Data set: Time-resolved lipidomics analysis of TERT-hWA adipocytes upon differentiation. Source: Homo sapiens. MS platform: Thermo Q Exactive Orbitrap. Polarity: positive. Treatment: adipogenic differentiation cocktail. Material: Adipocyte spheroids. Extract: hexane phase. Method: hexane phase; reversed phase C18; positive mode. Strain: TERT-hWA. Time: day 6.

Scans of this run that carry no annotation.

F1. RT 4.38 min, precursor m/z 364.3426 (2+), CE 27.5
- DOMINANT, above 60% of base peak: 151.097
- MAJOR, 25-60%: 65.838 / 89.060 / 90.977 / 306.852
- MINOR, 5-25%: 57.071 / 65.840 / 80.949 / 97.008 / 107.071 / 133.086 / 139.043 / 164.921 / 252.051

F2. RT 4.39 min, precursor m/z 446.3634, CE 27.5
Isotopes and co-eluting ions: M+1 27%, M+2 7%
- DOMINANT, above 60% of base peak: 345.243
- MAJOR, 25-60%: 164.921
- MINOR, 5-25%: 60.082 / 80.949 / 90.977 / 96.922 / 97.007 / 106.951 / 174.938 / 231.743 / 280.991 / 289.181 / 401.305 / 438.085

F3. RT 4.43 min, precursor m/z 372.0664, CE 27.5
- DOMINANT, above 60% of base peak: 97.006
- MAJOR, 25-60%: 98.985 / 107.967 / 174.992 / 177.052 / 327.078
- MINOR, 5-25%: 82.946

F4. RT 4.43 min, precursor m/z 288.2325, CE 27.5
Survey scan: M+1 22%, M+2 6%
- DOMINANT, above 60% of base peak: 288.233
- MINOR, 5-25%: 90.977
- TRACE, below 5%: 70.092 / 74.939 / 89.026 / 97.008 / 101.993 / 111.117 / 215.918 / 220.935 / 231.959

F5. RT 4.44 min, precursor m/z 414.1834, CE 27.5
- DOMINANT, above 60% of base peak: 66.003
- MAJOR, 25-60%: 302.145 / 327.079
- MINOR, 5-25%: 80.949 / 82.946 / 88.113 / 90.977 / 97.006 / 97.009 / 164.921 / 189.016 / 190.020 / 301.142 / 366.334

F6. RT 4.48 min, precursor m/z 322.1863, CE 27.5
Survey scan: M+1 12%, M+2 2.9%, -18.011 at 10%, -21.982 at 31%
- DOMINANT, above 60% of base peak: 80.949 / 97.006 / 157.050 / 187.097
- MAJOR, 25-60%: 65.925 / 79.882 / 128.954 / 161.082 / 166.194 / 176.886 / 191.917 / 204.841 / 218.918 / 235.049

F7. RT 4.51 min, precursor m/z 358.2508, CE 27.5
- DOMINANT, above 60% of base peak: 91.055 / 97.007 / 164.921 / 215.083
- MAJOR, 25-60%: 149.024 / 222.879
- MINOR, 5-25%: 120.050 / 159.021 / 189.102 / 191.070 / 269.171 / 275.142 / 317.911 / 348.137

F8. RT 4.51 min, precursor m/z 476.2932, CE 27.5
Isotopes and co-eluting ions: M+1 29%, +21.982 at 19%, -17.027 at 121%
- DOMINANT, above 60% of base peak: 403.204
- MINOR, 5-25%: 80.949 / 89.060 / 90.977 / 97.008 / 164.921 / 222.879 / 224.876 / 270.009 / 285.302 / 347.141 / 409.287 / 459.266 / 463.259

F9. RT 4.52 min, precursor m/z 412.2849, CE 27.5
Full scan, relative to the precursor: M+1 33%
- DOMINANT, above 60% of base peak: 80.949 / 82.946 / 90.977 / 367.227
- MAJOR, 25-60%: 97.008 / 216.924 / 218.920
- MINOR, 5-25%: 83.918 / 158.964 / 164.921 / 208.892 / 328.082 / 349.216 / 367.046

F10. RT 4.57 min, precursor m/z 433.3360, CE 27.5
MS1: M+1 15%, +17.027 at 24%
- DOMINANT, above 60% of base peak: 90.977 / 97.006 / 97.009 / 164.921
- MAJOR, 25-60%: 52.038 / 71.087 / 80.949 / 118.874 / 176.902 / 250.314 / 293.804 / 332.855

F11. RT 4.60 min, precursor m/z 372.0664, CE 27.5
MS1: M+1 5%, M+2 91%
- DOMINANT, above 60% of base peak: 82.946 / 97.005 / 97.009 / 98.985 / 107.967 / 174.993 / 327.078
- MAJOR, 25-60%: 90.977 / 117.876 / 123.086 / 129.055 / 131.104 / 196.227 / 245.261

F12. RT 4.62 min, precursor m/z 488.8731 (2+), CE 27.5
- DOMINANT, above 60% of base peak: 216.923 / 226.952
- MAJOR, 25-60%: 80.949 / 90.977 / 158.964
- MINOR, 5-25%: 97.007 / 121.366 / 148.699 / 195.662 / 267.623 / 294.880 / 378.841 / 509.760 / 735.867

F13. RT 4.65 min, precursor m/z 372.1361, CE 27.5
- DOMINANT, above 60% of base peak: 80.949 / 90.977 / 97.006 / 97.009 / 98.985 / 107.967 / 129.055 / 147.065 / 174.993 / 327.078
- MAJOR, 25-60%: 51.939 / 82.946 / 252.776 / 344.033

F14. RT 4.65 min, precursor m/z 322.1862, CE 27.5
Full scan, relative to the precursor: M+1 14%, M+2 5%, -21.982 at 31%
- DOMINANT, above 60% of base peak: 97.008
- MAJOR, 25-60%: 80.949 / 89.060 / 115.076 / 128.954 / 143.071 / 157.050 / 164.921 / 187.097 / 214.116 / 296.885 / 308.944

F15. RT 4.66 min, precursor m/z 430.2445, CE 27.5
- DOMINANT, above 60% of base peak: 65.895 / 65.897 / 90.977 / 158.964 / 311.295
- MAJOR, 25-60%: 80.949 / 97.006 / 389.210
- MINOR, 5-25%: 82.946 / 102.129 / 164.921 / 216.923 / 226.953 / 339.347

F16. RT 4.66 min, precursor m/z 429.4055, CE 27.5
- DOMINANT, above 60% of base peak: 97.007 / 338.342
- MAJOR, 25-60%: 90.977 / 321.316 / 359.030
- MINOR, 5-25%: 64.019 / 80.948 / 115.869 / 149.085 / 160.059 / 293.957 / 301.141 / 398.005

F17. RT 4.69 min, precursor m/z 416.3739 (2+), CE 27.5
- DOMINANT, above 60% of base peak: 66.276
- MAJOR, 25-60%: 90.978 / 97.008 / 164.921 / 222.879 / 375.226
- MINOR, 5-25%: 60.071 / 75.290 / 111.939 / 129.055 / 232.909 / 280.839 / 476.782 / 657.653

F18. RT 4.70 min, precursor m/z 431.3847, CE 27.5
- DOMINANT, above 60% of base peak: 90.977 / 158.964
- MAJOR, 25-60%: 226.952
- MINOR, 5-25%: 80.949 / 97.007
- TRACE, below 5%: 70.987 / 131.085 / 138.118 / 144.001 / 235.215 / 312.299

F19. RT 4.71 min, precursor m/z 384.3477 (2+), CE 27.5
- DOMINANT, above 60% of base peak: 102.092 / 338.342
- MAJOR, 25-60%: 66.408 / 66.410 / 66.417 / 123.117 / 321.316 / 585.376
- MINOR, 5-25%: 66.415 / 66.418 / 97.008 / 97.102 / 109.102 / 303.306

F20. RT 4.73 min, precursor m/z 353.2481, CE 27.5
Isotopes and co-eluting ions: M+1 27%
- DOMINANT, above 60% of base peak: 57.071 / 80.949 / 90.977 / 297.185
- MAJOR, 25-60%: 338.220
- MINOR, 5-25%: 65.997 / 97.007 / 158.964 / 216.923 / 241.123 / 353.245
- TRACE, below 5%: 65.995 / 226.952

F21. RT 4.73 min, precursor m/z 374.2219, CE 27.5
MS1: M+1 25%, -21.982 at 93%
- DOMINANT, above 60% of base peak: 374.222
- MINOR, 5-25%: 90.977 / 164.921
- TRACE, below 5%: 71.031 / 80.949 / 93.102 / 97.008 / 98.985 / 174.992 / 261.956 / 304.022 / 306.852 / 353.954

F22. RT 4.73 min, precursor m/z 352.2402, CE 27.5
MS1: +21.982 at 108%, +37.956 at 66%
- DOMINANT, above 60% of base peak: 337.217
- MAJOR, 25-60%: 352.240
- MINOR, 5-25%: 66.034 / 80.948
- TRACE, below 5%: 90.977

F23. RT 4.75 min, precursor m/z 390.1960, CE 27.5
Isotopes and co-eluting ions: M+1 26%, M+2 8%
- DOMINANT, above 60% of base peak: 80.949
- MAJOR, 25-60%: 90.977 / 97.006 / 97.009 / 107.967 / 296.366 / 375.251
- MINOR, 5-25%: 60.955 / 71.046 / 112.864 / 183.184 / 189.077 / 196.911 / 295.154

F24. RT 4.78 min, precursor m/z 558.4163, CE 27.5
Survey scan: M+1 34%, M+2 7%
- DOMINANT, above 60% of base peak: 57.071 / 97.009 / 383.223 / 439.285 / 495.349
- MAJOR, 25-60%: 80.949 / 82.946 / 89.060 / 90.977 / 97.006 / 218.920 / 226.952 / 365.248 / 548.942

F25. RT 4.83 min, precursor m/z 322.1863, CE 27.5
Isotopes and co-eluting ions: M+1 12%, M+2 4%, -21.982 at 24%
- DOMINANT, above 60% of base peak: 66.020
- MAJOR, 25-60%: 187.097
- MINOR, 5-25%: 57.956 / 66.018 / 70.877 / 80.949 / 89.060 / 97.006 / 97.009 / 128.954 / 157.050

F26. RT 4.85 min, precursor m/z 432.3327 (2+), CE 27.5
- DOMINANT, above 60% of base peak: 90.977 / 97.009 / 306.852
- MAJOR, 25-60%: 82.945 / 97.005 / 133.086 / 158.964 / 164.921 / 227.955 / 228.670
- MINOR, 5-25%: 89.060 / 157.194 / 341.383 / 470.277

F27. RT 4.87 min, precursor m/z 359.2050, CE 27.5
- DOMINANT, above 60% of base peak: 164.921
- MAJOR, 25-60%: 222.879
- MINOR, 5-25%: 80.949 / 91.055 / 96.922 / 97.008 / 232.908
- TRACE, below 5%: 69.926 / 74.995 / 82.917 / 94.003 / 139.818 / 152.984 / 186.027

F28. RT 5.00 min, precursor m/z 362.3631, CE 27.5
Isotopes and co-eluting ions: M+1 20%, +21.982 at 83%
- DOMINANT, above 60% of base peak: 90.977 / 158.964
- MINOR, 5-25%: 59.050 / 80.949 / 85.102 / 97.005 / 97.009 / 129.018 / 164.921 / 226.952
- TRACE, below 5%: 57.071 / 71.086 / 102.092 / 135.914

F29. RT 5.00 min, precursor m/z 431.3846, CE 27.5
- DOMINANT, above 60% of base peak: 90.977 / 158.964
- MAJOR, 25-60%: 226.952
- MINOR, 5-25%: 80.949 / 97.009 / 312.299
- TRACE, below 5%: 82.946 / 83.086 / 89.060 / 95.086 / 120.004 / 146.875 / 246.301 / 330.350

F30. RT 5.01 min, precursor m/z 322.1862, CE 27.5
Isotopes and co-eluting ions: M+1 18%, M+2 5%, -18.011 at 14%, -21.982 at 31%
- DOMINANT, above 60% of base peak: 97.007 / 187.097
- MAJOR, 25-60%: 60.989 / 80.949 / 126.128 / 137.029 / 167.924 / 180.895 / 238.029 / 243.988 / 245.025 / 294.229

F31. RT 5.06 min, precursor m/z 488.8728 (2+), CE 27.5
- DOMINANT, above 60% of base peak: 216.923 / 226.952
- MAJOR, 25-60%: 80.949 / 90.977 / 97.007 / 158.964
- MINOR, 5-25%: 89.060 / 97.010 / 229.144 / 299.258 / 365.513 / 453.358
- TRACE, below 5%: 168.814 / 492.657

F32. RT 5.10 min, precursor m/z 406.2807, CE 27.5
- DOMINANT, above 60% of base peak: 360.324
- MAJOR, 25-60%: 164.921 / 185.081 / 222.879
- MINOR, 5-25%: 78.054 / 80.949 / 82.946 / 85.102 / 97.005 / 97.008 / 280.837 / 303.830 / 400.445

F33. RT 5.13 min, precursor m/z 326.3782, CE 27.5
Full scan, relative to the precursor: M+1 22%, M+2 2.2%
- DOMINANT, above 60% of base peak: 326.379
- MAJOR, 25-60%: 98.985
- MINOR, 5-25%: 159.042 / 174.992
- TRACE, below 5%: 59.050 / 80.949 / 88.076 / 97.008 / 116.995 / 117.091

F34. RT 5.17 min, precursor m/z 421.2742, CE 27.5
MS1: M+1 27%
- DOMINANT, above 60% of base peak: 421.274
- MAJOR, 25-60%: 80.949 / 90.977 / 158.964 / 216.923 / 365.212
- MINOR, 5-25%: 57.071 / 66.070 / 97.007 / 226.952 / 309.149
- TRACE, below 5%: 66.068 / 164.921 / 376.260

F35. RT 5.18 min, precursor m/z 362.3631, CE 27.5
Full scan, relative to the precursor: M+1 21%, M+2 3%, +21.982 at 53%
- DOMINANT, above 60% of base peak: 90.977 / 158.964
- MINOR, 5-25%: 80.949 / 97.006 / 97.009 / 129.018 / 164.921 / 185.082 / 226.952
- TRACE, below 5%: 57.071 / 71.086 / 201.177 / 232.987 / 306.243

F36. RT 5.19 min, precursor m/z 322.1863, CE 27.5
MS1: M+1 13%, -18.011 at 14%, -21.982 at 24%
- DOMINANT, above 60% of base peak: 157.050 / 187.097
- MAJOR, 25-60%: 59.011 / 89.060 / 97.006 / 97.008 / 149.018 / 164.921 / 204.934 / 258.204 / 263.195

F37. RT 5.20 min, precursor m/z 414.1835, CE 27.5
- DOMINANT, above 60% of base peak: 302.145
- MAJOR, 25-60%: 189.016 / 301.141
- MINOR, 5-25%: 80.949 / 90.977 / 97.006 / 102.128 / 164.921 / 171.006 / 190.020 / 327.078
- TRACE, below 5%: 88.113 / 116.111 / 172.009

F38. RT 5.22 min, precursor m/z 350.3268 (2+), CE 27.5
- DOMINANT, above 60% of base peak: 151.097
- MAJOR, 25-60%: 66.171 / 89.060 / 164.921
- MINOR, 5-25%: 71.086 / 80.948 / 90.977 / 97.008 / 107.071 / 133.086 / 149.118 / 222.880 / 224.876 / 627.798

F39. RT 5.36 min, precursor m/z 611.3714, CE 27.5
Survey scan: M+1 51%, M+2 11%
- DOMINANT, above 60% of base peak: 611.372
- TRACE, below 5%: 61.977 / 67.928 / 67.930 / 97.006 / 97.009 / 97.936 / 134.824 / 196.904 / 270.800 / 362.848

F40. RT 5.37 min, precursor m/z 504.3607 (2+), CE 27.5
- DOMINANT, above 60% of base peak: 347.178
- MAJOR, 25-60%: 232.908 / 300.896 / 403.240
- MINOR, 5-25%: 80.949 / 96.922 / 97.007 / 128.954 / 232.898 / 291.115 / 407.234 / 459.303 / 463.297 / 504.358

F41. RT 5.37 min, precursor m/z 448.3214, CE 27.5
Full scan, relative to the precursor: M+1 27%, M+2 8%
- DOMINANT, above 60% of base peak: 448.322
- MINOR, 5-25%: 90.977 / 97.009 / 107.967 / 128.954 / 158.964
- TRACE, below 5%: 80.949 / 97.006 / 164.921 / 226.953 / 243.943 / 306.852 / 376.053 / 430.310

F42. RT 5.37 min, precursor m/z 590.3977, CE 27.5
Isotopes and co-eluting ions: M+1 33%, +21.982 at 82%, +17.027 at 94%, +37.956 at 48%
- DOMINANT, above 60% of base peak: 363.172
- MAJOR, 25-60%: 419.236 / 489.277
- MINOR, 5-25%: 97.006 / 97.009 / 157.066 / 307.109 / 423.230 / 433.215 / 475.298 / 479.292 / 545.339
- TRACE, below 5%: 57.071 / 122.905

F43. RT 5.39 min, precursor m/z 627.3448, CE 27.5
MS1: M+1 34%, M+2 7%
- DOMINANT, above 60% of base peak: 66.051 / 66.053
- MAJOR, 25-60%: 97.008 / 226.952 / 627.344
- MINOR, 5-25%: 115.881 / 156.947 / 271.759 / 324.119 / 366.040 / 417.952 / 428.093 / 454.691 / 455.519

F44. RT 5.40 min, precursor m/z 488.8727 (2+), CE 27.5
- DOMINANT, above 60% of base peak: 216.923 / 226.952
- MAJOR, 25-60%: 80.949 / 90.977 / 158.964
- MINOR, 5-25%: 97.008 / 198.957 / 239.164 / 294.879 / 307.109 / 363.173 / 419.236 / 539.265 / 710.547

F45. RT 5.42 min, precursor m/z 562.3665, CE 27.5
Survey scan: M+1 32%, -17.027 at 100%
- DOMINANT, above 60% of base peak: 363.172
- MAJOR, 25-60%: 97.006 / 222.879 / 232.909 / 290.867 / 419.235 / 423.231 / 479.292 / 489.276
- MINOR, 5-25%: 97.009 / 300.896 / 307.110 / 433.215 / 545.336

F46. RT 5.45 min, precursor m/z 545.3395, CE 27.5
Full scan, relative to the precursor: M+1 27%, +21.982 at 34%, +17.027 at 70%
- DOMINANT, above 60% of base peak: 363.172
- MAJOR, 25-60%: 307.110
- MINOR, 5-25%: 97.006 / 251.047 / 367.168 / 419.235 / 423.230 / 433.215 / 479.294 / 489.277
- TRACE, below 5%: 97.009 / 229.069

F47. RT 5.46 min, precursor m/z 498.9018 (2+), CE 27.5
- DOMINANT, above 60% of base peak: 158.964 / 226.952
- MAJOR, 25-60%: 90.977
- MINOR, 5-25%: 97.006 / 97.009 / 229.902
- TRACE, below 5%: 89.060 / 105.071 / 133.086 / 164.921 / 294.879 / 362.866

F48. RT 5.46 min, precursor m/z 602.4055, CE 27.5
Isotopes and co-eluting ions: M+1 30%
- DOMINANT, above 60% of base peak: 65.903
- MAJOR, 25-60%: 97.008
- MINOR, 5-25%: 70.924 / 89.047 / 254.912 / 260.836 / 267.794 / 350.823 / 427.049 / 551.407

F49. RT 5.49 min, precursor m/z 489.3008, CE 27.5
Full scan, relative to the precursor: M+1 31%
- DOMINANT, above 60% of base peak: 489.301
- MINOR, 5-25%: 80.949 / 90.977 / 158.964 / 216.923 / 226.952
- TRACE, below 5%: 97.005 / 97.009 / 148.935 / 198.957 / 251.048 / 307.109 / 363.173 / 423.231

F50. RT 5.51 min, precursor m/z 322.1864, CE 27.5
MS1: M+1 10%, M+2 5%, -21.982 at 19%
- DOMINANT, above 60% of base peak: 80.949 / 97.007 / 187.097
- MAJOR, 25-60%: 87.045 / 89.061 / 90.977 / 123.861 / 157.049 / 236.012 / 281.175 / 299.063

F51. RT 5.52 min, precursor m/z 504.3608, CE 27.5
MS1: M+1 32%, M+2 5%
- DOMINANT, above 60% of base peak: 347.178
- MAJOR, 25-60%: 403.240
- MINOR, 5-25%: 232.908 / 291.115 / 407.235 / 459.304 / 463.298
- TRACE, below 5%: 97.007

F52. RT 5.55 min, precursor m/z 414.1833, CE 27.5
- DOMINANT, above 60% of base peak: 302.145
- MAJOR, 25-60%: 189.016 / 301.142
- MINOR, 5-25%: 97.007 / 102.128 / 171.006 / 172.009 / 190.020
- TRACE, below 5%: 90.977 / 231.063 / 327.078

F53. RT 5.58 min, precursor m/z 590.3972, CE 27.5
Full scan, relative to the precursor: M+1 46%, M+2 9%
- DOMINANT, above 60% of base peak: 363.172
- MAJOR, 25-60%: 419.235 / 423.230 / 489.277
- MINOR, 5-25%: 97.007 / 307.109 / 433.216 / 475.297 / 479.293 / 545.340
- TRACE, below 5%: 101.002 / 223.784 / 244.991 / 558.145

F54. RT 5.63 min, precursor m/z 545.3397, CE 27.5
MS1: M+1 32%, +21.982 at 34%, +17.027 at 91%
- DOMINANT, above 60% of base peak: 363.172
- MAJOR, 25-60%: 307.110 / 423.230
- MINOR, 5-25%: 57.071 / 251.047 / 419.235 / 433.215 / 479.293 / 489.275
- TRACE, below 5%: 97.007 / 367.167

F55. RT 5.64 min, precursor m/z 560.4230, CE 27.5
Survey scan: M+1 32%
- DOMINANT, above 60% of base peak: 102.128
- MINOR, 5-25%: 97.007 / 288.922
- TRACE, below 5%: 60.082 / 424.105

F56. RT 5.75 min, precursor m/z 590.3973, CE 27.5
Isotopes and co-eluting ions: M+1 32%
- DOMINANT, above 60% of base peak: 363.172
- MAJOR, 25-60%: 419.235 / 489.277
- MINOR, 5-25%: 97.006 / 307.110 / 423.231 / 433.214 / 475.299 / 479.293 / 545.341
- TRACE, below 5%: 367.167 / 373.991 / 409.496 / 535.356

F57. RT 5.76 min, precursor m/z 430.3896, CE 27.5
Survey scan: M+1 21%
- DOMINANT, above 60% of base peak: 60.082 / 90.977 / 158.964 / 226.952
- MINOR, 5-25%: 80.949 / 97.008 / 311.294
- TRACE, below 5%: 164.921 / 294.879

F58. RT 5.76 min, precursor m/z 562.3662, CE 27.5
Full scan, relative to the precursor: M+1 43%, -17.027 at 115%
- DOMINANT, above 60% of base peak: 363.172
- MAJOR, 25-60%: 97.008 / 232.908 / 419.234 / 423.231 / 489.277
- MINOR, 5-25%: 90.977 / 102.128 / 244.985 / 290.868 / 333.064 / 433.214 / 474.690 / 513.806

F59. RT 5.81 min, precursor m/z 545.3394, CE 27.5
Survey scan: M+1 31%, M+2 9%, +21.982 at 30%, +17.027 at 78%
- DOMINANT, above 60% of base peak: 363.172
- MAJOR, 25-60%: 307.110
- MINOR, 5-25%: 251.047 / 367.168 / 419.235 / 423.231 / 433.215 / 479.293 / 489.277
- TRACE, below 5%: 57.071

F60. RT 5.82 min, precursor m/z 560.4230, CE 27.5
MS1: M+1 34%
- DOMINANT, above 60% of base peak: 102.128
- MINOR, 5-25%: 97.007
- TRACE, below 5%: 88.113

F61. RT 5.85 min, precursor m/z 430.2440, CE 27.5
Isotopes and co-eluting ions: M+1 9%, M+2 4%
- DOMINANT, above 60% of base peak: 60.082
- MAJOR, 25-60%: 80.949 / 90.977 / 97.008 / 107.967 / 127.076 / 158.965 / 226.952 / 311.295
- MINOR, 5-25%: 82.946 / 83.033 / 164.921 / 216.923 / 248.173

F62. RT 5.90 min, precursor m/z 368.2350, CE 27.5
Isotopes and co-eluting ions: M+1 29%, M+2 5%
- DOMINANT, above 60% of base peak: 368.235
- MAJOR, 25-60%: 353.212
- MINOR, 5-25%: 164.921 / 312.172
- TRACE, below 5%: 97.009 / 101.060 / 232.909 / 297.149

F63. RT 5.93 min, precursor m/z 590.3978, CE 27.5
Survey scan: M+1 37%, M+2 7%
- DOMINANT, above 60% of base peak: 363.172
- MAJOR, 25-60%: 419.234 / 423.231 / 489.277
- MINOR, 5-25%: 97.007 / 307.110 / 433.215 / 475.298 / 479.292 / 545.339
- TRACE, below 5%: 57.071 / 415.204 / 513.300 / 535.356

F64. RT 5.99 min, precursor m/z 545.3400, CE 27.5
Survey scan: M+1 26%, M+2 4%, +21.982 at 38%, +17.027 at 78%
- DOMINANT, above 60% of base peak: 363.172
- MAJOR, 25-60%: 307.110
- MINOR, 5-25%: 251.047 / 367.167 / 419.235 / 423.230 / 433.215 / 479.293 / 489.278
- TRACE, below 5%: 227.047

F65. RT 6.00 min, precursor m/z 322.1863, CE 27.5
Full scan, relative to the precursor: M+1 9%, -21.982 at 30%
- DOMINANT, above 60% of base peak: 80.949 / 97.008 / 187.097
- MAJOR, 25-60%: 55.946 / 89.060 / 125.138 / 128.954 / 147.999 / 158.043 / 181.848 / 185.081 / 299.062 / 305.669

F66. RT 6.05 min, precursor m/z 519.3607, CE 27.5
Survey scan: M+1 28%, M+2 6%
- DOMINANT, above 60% of base peak: 60.082 / 97.006 / 97.009 / 362.197
- MAJOR, 25-60%: 73.020 / 79.881 / 94.025 / 301.791 / 418.257

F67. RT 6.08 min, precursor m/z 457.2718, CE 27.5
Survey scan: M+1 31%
- DOMINANT, above 60% of base peak: 457.277
- MAJOR, 25-60%: 80.949 / 90.977 / 97.007
- MINOR, 5-25%: 97.009 / 109.992 / 110.924 / 128.954 / 164.921 / 185.831 / 188.047 / 278.836 / 288.125

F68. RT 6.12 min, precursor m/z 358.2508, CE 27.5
- DOMINANT, above 60% of base peak: 91.055 / 97.007 / 164.921 / 215.084
- MAJOR, 25-60%: 149.023 / 222.880
- MINOR, 5-25%: 72.883 / 90.977 / 96.922 / 159.021 / 175.016 / 209.082 / 275.141 / 331.205

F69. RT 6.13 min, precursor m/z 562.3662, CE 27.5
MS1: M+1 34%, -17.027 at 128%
- DOMINANT, above 60% of base peak: 97.008 / 363.172
- MAJOR, 25-60%: 97.005 / 222.880 / 232.908 / 419.235
- MINOR, 5-25%: 102.128 / 228.821 / 228.831 / 290.867 / 300.896 / 433.217 / 475.299 / 489.276

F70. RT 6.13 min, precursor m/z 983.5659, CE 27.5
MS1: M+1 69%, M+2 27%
- DOMINANT, above 60% of base peak: 983.556
- MINOR, 5-25%: 90.977 / 97.007
- TRACE, below 5%: 218.919 / 323.928 / 387.113 / 410.704 / 494.257 / 530.817 / 551.754 / 615.928 / 646.342 / 846.065 / 864.685

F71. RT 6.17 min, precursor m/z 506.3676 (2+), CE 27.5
- DOMINANT, above 60% of base peak: 88.113 / 97.008
- MAJOR, 25-60%: 80.948 / 88.076 / 97.005 / 128.954 / 158.964 / 164.921 / 216.923 / 348.180 / 349.185 / 404.245 / 405.246 / 461.267

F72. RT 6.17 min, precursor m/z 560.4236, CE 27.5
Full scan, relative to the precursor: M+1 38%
- DOMINANT, above 60% of base peak: 102.128
- TRACE, below 5%: 97.006 / 97.009

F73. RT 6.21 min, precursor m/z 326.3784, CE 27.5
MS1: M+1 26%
- DOMINANT, above 60% of base peak: 326.379
- MAJOR, 25-60%: 98.985
- MINOR, 5-25%: 159.042
- TRACE, below 5%: 59.050 / 80.949 / 89.060 / 90.102 / 97.008 / 117.091 / 174.993 / 186.186 / 202.216 / 215.987 / 247.273

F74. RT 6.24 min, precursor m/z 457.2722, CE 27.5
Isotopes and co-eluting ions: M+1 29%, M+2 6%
- DOMINANT, above 60% of base peak: 66.073 / 457.278
- MAJOR, 25-60%: 66.071 / 97.009
- MINOR, 5-25%: 80.948 / 90.977 / 135.003 / 179.054 / 192.979 / 211.963 / 262.057 / 326.711 / 371.820 / 401.229

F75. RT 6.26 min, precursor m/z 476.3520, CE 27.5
- DOMINANT, above 60% of base peak: 347.178
- MAJOR, 25-60%: 403.241 / 476.353
- MINOR, 5-25%: 291.115 / 407.235 / 463.298
- TRACE, below 5%: 57.071 / 351.173 / 459.303

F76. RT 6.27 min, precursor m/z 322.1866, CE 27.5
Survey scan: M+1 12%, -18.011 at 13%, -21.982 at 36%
- DOMINANT, above 60% of base peak: 80.949 / 97.007 / 187.097
- MAJOR, 25-60%: 50.035 / 54.975 / 99.016 / 99.044 / 104.013 / 111.044 / 128.954 / 131.068 / 143.070 / 157.050 / 162.833

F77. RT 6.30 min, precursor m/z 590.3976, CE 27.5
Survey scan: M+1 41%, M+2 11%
- DOMINANT, above 60% of base peak: 363.173
- MAJOR, 25-60%: 419.236 / 423.230 / 489.277
- MINOR, 5-25%: 97.006 / 97.009 / 307.110 / 413.974 / 433.215 / 444.103 / 475.298 / 479.292 / 484.353 / 545.339

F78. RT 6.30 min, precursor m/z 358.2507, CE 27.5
- DOMINANT, above 60% of base peak: 91.055 / 164.921 / 215.084
- MAJOR, 25-60%: 97.008 / 149.024 / 222.879
- MINOR, 5-25%: 96.922 / 159.021 / 174.145 / 210.819 / 232.909 / 275.141 / 331.204 / 355.260

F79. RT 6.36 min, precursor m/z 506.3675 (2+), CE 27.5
- DOMINANT, above 60% of base peak: 88.113
- MAJOR, 25-60%: 80.949 / 90.977 / 97.009 / 128.954 / 158.964 / 216.923 / 226.952 / 348.181
- MINOR, 5-25%: 97.005 / 232.908 / 349.183 / 405.245 / 973.969

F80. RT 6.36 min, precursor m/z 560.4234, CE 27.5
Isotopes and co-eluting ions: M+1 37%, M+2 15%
- DOMINANT, above 60% of base peak: 102.128
- MINOR, 5-25%: 97.008
- TRACE, below 5%: 83.935 / 101.972 / 120.077 / 151.919 / 201.108 / 402.206 / 458.982 / 501.119 / 502.166 / 532.672

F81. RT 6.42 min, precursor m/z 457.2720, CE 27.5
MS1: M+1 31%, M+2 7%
- DOMINANT, above 60% of base peak: 66.073
- MAJOR, 25-60%: 97.007 / 457.278
- MINOR, 5-25%: 50.028 / 66.071 / 75.043 / 80.949 / 90.977 / 97.009 / 107.967 / 148.096 / 171.898 / 300.025 / 402.475

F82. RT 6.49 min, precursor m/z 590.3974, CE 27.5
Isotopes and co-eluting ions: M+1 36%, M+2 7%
- DOMINANT, above 60% of base peak: 88.113
- MINOR, 5-25%: 97.007 / 363.173 / 419.236 / 489.277
- TRACE, below 5%: 88.076 / 307.110 / 423.230 / 433.214 / 479.293 / 545.338

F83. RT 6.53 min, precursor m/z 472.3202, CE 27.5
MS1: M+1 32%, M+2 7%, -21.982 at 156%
- DOMINANT, above 60% of base peak: 472.320
- MINOR, 5-25%: 97.008
- TRACE, below 5%: 80.949 / 90.977 / 116.860 / 127.072 / 130.111 / 167.214 / 184.021 / 203.071 / 203.961 / 318.137 / 451.480 / 454.173

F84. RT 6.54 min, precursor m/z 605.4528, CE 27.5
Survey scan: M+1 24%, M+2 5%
- DOMINANT, above 60% of base peak: 102.128
- MAJOR, 25-60%: 588.378
- MINOR, 5-25%: 103.132 / 233.154 / 234.157 / 414.250 / 532.314
- TRACE, below 5%: 57.071 / 60.082 / 97.006 / 97.009

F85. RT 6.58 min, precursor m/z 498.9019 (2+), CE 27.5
- DOMINANT, above 60% of base peak: 158.964 / 226.952
- MAJOR, 25-60%: 90.977
- MINOR, 5-25%: 74.097 / 97.006
- TRACE, below 5%: 105.071 / 133.086 / 294.879

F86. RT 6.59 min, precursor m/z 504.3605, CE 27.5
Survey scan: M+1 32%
- DOMINANT, above 60% of base peak: 392.207
- MAJOR, 25-60%: 347.177 / 364.176 / 391.204
- MINOR, 5-25%: 307.110 / 308.113 / 335.141 / 336.145 / 363.172 / 403.240 / 407.235 / 424.234 / 448.270 / 452.264

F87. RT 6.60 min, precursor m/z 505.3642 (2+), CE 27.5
- DOMINANT, above 60% of base peak: 393.166 / 393.209
- MAJOR, 25-60%: 348.181 / 392.207 / 449.273
- MINOR, 5-25%: 216.923 / 232.908 / 300.896 / 337.102 / 347.177 / 364.175 / 365.179 / 404.244 / 448.270

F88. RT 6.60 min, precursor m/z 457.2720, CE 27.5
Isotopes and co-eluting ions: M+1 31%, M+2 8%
- DOMINANT, above 60% of base peak: 97.008
- MAJOR, 25-60%: 56.955 / 80.949 / 227.167 / 295.335 / 454.430

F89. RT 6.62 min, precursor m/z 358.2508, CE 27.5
- DOMINANT, above 60% of base peak: 66.002 / 91.055 / 164.921
- MAJOR, 25-60%: 66.000 / 97.006 / 149.023 / 215.084 / 222.880 / 275.141
- MINOR, 5-25%: 57.071 / 154.875 / 159.021 / 172.164 / 195.043

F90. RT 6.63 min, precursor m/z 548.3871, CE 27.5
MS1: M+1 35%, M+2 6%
- DOMINANT, above 60% of base peak: 391.204 / 447.267
- MAJOR, 25-60%: 503.330
- MINOR, 5-25%: 307.110 / 335.141 / 363.173 / 451.262
- TRACE, below 5%: 80.949 / 97.007 / 216.923 / 423.230 / 507.324

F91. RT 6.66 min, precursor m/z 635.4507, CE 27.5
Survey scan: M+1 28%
- DOMINANT, above 60% of base peak: 57.071 / 97.008 / 158.964 / 226.952
- MAJOR, 25-60%: 90.977 / 234.157 / 488.323 / 572.379
- MINOR, 5-25%: 98.948 / 140.953 / 143.997 / 268.990 / 469.221 / 516.318
